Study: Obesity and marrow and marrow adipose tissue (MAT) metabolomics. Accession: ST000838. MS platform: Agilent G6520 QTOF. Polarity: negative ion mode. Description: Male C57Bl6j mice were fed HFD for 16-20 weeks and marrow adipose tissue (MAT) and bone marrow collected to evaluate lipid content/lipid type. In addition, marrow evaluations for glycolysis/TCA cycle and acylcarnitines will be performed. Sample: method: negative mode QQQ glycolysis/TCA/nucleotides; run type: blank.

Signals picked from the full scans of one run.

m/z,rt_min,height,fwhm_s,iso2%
422.2,29.38,3.4e2,8,-
471.3,29.38,3.3e2,33,-
475.3,29.38,3.0e2,32,-
544.3,29.38,2.9e2,6,-
347.1,29.40,3.8e2,9,-
316.1,29.40,3.1e2,8,-
357.0,29.43,3.1e2,10,-
261.1,29.45,5.5e2,23,-
474.3,29.46,4.9e2,39,-
447.3,29.50,3.3e2,11,-
458.2,29.50,2.9e2,5,-
171.1,29.51,3.9e2,25,-
211.9,29.51,3.3e2,10,-
331.1,29.56,3.8e2,39,-
516.3,29.58,3.7e2,26,-
297.2,29.59,5.2e2,21,-
253.2,29.59,5.2e2,35,-
293.2,29.61,5.7e2,7,-
398.9,29.63,4.2e2,71,-
199.8,29.64,5.5e2,7,-
326.0,29.64,4.5e2,65,-
419.2,29.64,4.2e2,8,-
208.1,29.64,3.3e2,11,-
514.3,29.64,3.2e2,12,-
458.2,29.64,3.0e2,7,-
131.0,29.66,5.5e2,106,-
155.9,29.66,4.2e2,8,-
329.1,29.66,3.9e2,13,-
388.1,29.66,3.9e2,21,-
699.4,29.66,3.3e2,27,-
211.9,29.66,3.0e2,7,-
671.3,29.71,5.2e2,46,-
368.9,29.71,3.5e2,15,-
251.0,29.71,3.3e2,6,-
440.9,29.73,4.8e2,20,-
171.1,29.73,3.7e2,17,-
249.1,29.74,4.3e2,20,-
500.3,29.74,3.3e2,9,-
212.9,29.76,4.2e2,14,-
446.2,29.78,4.8e2,29,-
